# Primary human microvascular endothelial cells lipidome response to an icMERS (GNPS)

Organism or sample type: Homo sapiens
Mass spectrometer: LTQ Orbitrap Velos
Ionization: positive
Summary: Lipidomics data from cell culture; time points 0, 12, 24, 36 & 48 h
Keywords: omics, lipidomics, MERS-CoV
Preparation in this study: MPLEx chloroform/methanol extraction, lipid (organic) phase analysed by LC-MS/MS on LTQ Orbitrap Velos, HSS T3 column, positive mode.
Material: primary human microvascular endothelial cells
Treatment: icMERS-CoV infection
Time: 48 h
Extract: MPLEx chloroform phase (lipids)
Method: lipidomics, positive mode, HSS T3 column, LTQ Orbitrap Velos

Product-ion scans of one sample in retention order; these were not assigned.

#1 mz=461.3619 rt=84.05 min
83.098 9
97.129 3
99.088 34
113.115 9
141.103 80
149.071 13
155.145 66
167.112 4
289.091 100
303.094 80
307.158 36
321.217 32
403.402 4
443.441 3

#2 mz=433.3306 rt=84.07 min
85.094 42
99.117 16
141.071 66
149.001 22
275.126 100
289.211 86
293.177 28
307.156 21
320.923 7
323.003 5
372.962 3
375.247 4
415.396 6
416.279 5

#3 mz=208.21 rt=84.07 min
100.113 1
208.206 100

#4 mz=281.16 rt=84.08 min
98.976 19
116.034 13
133.015 11
149.023 75
150.027 100
151.028 84
155.917 12
281.159 32

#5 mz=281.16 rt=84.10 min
149.087 10
150.027 16
151.030 19
205.070 28
206.131 56
207.071 100
245.307 4
263.189 13

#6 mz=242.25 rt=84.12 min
140.112 4
142.122 4
143.180 33
156.106 5
166.054 4
169.152 3
182.011 100
183.098 26
185.208 6
196.146 30
197.253 6
199.937 6
201.066 3
202.035 7
213.978 7
224.264 29
225.233 11
226.022 3

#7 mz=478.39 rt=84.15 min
102.128 17
103.131 5
167.994 5
263.903 4
304.904 20
322.914 22
360.839 26
418.857 6
419.853 100

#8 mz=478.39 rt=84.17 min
180.808 8
200.225 8
277.271 9
326.289 6
337.409 6
343.324 18
352.061 6
376.360 8
379.298 7
391.242 11
394.464 11
398.029 8
405.442 7
415.312 8
418.054 27
419.142 37
420.051 52
436.998 20
443.329 12
459.526 7
460.333 100
461.347 60

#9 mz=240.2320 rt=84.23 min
89.124 4
101.134 6
123.128 21
138.174 4
143.140 9
151.185 7
156.098 6
164.212 18
168.177 30
180.163 100
181.111 91
181.988 84
183.176 15
194.229 70
199.253 16
200.027 11
205.021 10
206.196 23
207.222 4
212.246 6
222.277 71
223.266 66

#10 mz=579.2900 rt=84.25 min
301.147 100
519.412 3
562.718 36

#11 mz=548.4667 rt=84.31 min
136.037 10
227.050 10
345.274 19
390.197 11
408.145 10
413.121 19
415.491 17
417.287 17
435.431 15
437.128 9
447.363 26
462.733 9
463.692 19
475.663 17
488.217 27
489.408 55
490.424 93
492.477 18
504.707 10
530.455 75
531.538 100
532.482 18

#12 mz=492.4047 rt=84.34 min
180.098 11
195.245 7
270.330 39
280.089 13
308.307 8
333.281 8
352.998 12
362.269 11
374.316 9
406.365 11
419.312 23
428.969 11
432.323 29
433.285 27
434.383 14
447.349 100
456.531 20
465.413 24
472.859 12
474.435 97
475.468 64
484.034 64

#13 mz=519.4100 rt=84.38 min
164.991 19
183.213 40
195.144 14
230.992 14
271.175 22
297.227 21
337.281 18
357.212 22
377.407 25
379.431 42
382.844 43
392.718 16
441.332 15
445.497 35
458.937 17
462.406 19
477.412 20
482.308 27
483.285 23
501.456 100
502.322 32
503.292 22

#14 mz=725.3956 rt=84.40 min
249.255 6
251.748 6
340.100 14
341.681 5
351.395 100
362.226 4
364.218 6
365.362 12
411.391 7
590.841 6
594.817 8
601.815 5
608.716 83
625.895 4
627.632 13
664.756 6
666.667 42
689.029 5
690.200 5
706.910 28
707.585 36
708.497 74

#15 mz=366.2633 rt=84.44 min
83.049 13
109.113 14
137.009 16
139.052 13
168.130 11
197.207 38
223.271 14
246.246 14
254.311 10
261.200 22
278.344 15
280.206 11
304.098 14
306.126 63
308.030 22
309.106 100
311.052 16
320.348 11
321.330 16
340.103 55
348.338 83
349.343 62

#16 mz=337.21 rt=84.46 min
109.095 14
121.093 23
122.949 20
125.143 20
149.116 43
165.105 23
189.105 11
198.237 10
207.155 23
225.064 11
237.072 24
238.265 19
245.210 13
246.309 15
247.135 15
263.272 17
266.721 10
276.308 19
279.294 36
295.699 11
309.333 12
319.283 100

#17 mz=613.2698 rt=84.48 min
239.247 25
340.079 15
355.970 4
357.152 5
358.046 7
482.924 3
553.402 3
555.534 3
594.702 9
596.180 100
596.963 4

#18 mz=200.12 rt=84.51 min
55.072 8
112.120 30
126.121 35
137.095 7
140.177 59
140.995 12
158.012 19
158.999 45
160.143 12
165.124 13
167.123 11
182.175 85
183.168 100

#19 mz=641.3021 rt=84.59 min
249.305 4
267.214 35
283.250 4
339.847 20
622.892 14
624.144 100

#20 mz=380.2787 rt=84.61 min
147.039 8
183.172 8
185.001 5
211.033 11
212.189 15
245.003 32
248.950 32
272.110 8
295.248 14
317.197 14
320.028 22
320.931 36
324.191 15
334.154 8
336.293 11
337.260 17
345.288 35
353.118 5
362.322 100
363.289 68
364.243 22
365.220 10

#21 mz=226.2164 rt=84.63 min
58.032 17
123.137 3
142.186 4
152.191 6
163.198 5
166.215 50
167.132 13
169.088 50
180.180 84
185.060 13
186.175 4
190.175 7
192.153 3
194.133 8
208.218 100
209.184 44
210.246 4

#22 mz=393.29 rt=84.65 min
114.115 4
149.014 20
150.010 9
151.080 14
167.011 4
168.103 4
263.143 6
280.292 15
281.237 20
335.267 3
375.239 14
376.226 100

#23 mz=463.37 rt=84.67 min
138.060 20
155.128 16
162.139 11
179.062 39
289.197 18
290.270 32
291.233 21
303.355 15
308.201 14
309.298 27
333.306 27
375.730 14
376.411 65
396.985 12
405.319 29
406.412 11
407.408 11
418.077 21
427.386 18
435.371 14
445.374 77
446.248 100

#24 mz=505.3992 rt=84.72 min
123.133 12
158.021 23
283.972 24
301.364 10
332.341 11
343.299 14
369.156 12
376.209 13
385.194 11
390.855 11
428.726 15
431.119 13
445.359 18
447.271 27
448.260 10
461.388 21
463.229 15
470.073 20
487.538 100
488.494 15
496.411 29
497.024 40

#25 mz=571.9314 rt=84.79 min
270.062 11
290.956 15
340.947 15
372.359 13
398.095 15
411.495 18
431.113 59
432.192 60
439.482 15
456.457 15
477.392 12
511.103 14
513.492 37
514.409 22
519.522 21
538.630 19
553.447 55
554.436 99
555.291 34
559.002 19
562.921 100
563.601 24

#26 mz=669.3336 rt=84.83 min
283.355 6
295.263 100
312.297 9
339.998 39
395.403 3
436.051 4
506.778 3
550.870 8
552.690 17
567.036 5
571.287 4
584.172 9
595.523 4
606.844 5
609.377 6
649.390 3
650.825 17
651.679 33
652.372 91

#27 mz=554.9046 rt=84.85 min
270.302 4
469.458 3
470.472 5
494.407 4
536.679 20
537.856 100
538.692 7

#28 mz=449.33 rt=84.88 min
100.130 18
141.115 69
142.146 57
149.069 6
151.063 4
289.243 37
290.275 100
291.142 75
295.170 3
307.272 12
308.264 21
309.298 40
389.304 6
391.294 11
393.092 8
431.490 21
432.469 4
433.230 3

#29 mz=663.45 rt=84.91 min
439.203 4
495.266 66
551.329 100
607.392 59
663.454 11

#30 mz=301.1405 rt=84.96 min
155.074 6
160.975 9
163.090 7
170.929 8
179.042 12
186.171 14
189.146 37
201.213 11
205.191 7
241.077 12
245.154 10
256.078 15
259.239 7
283.349 100
284.331 37
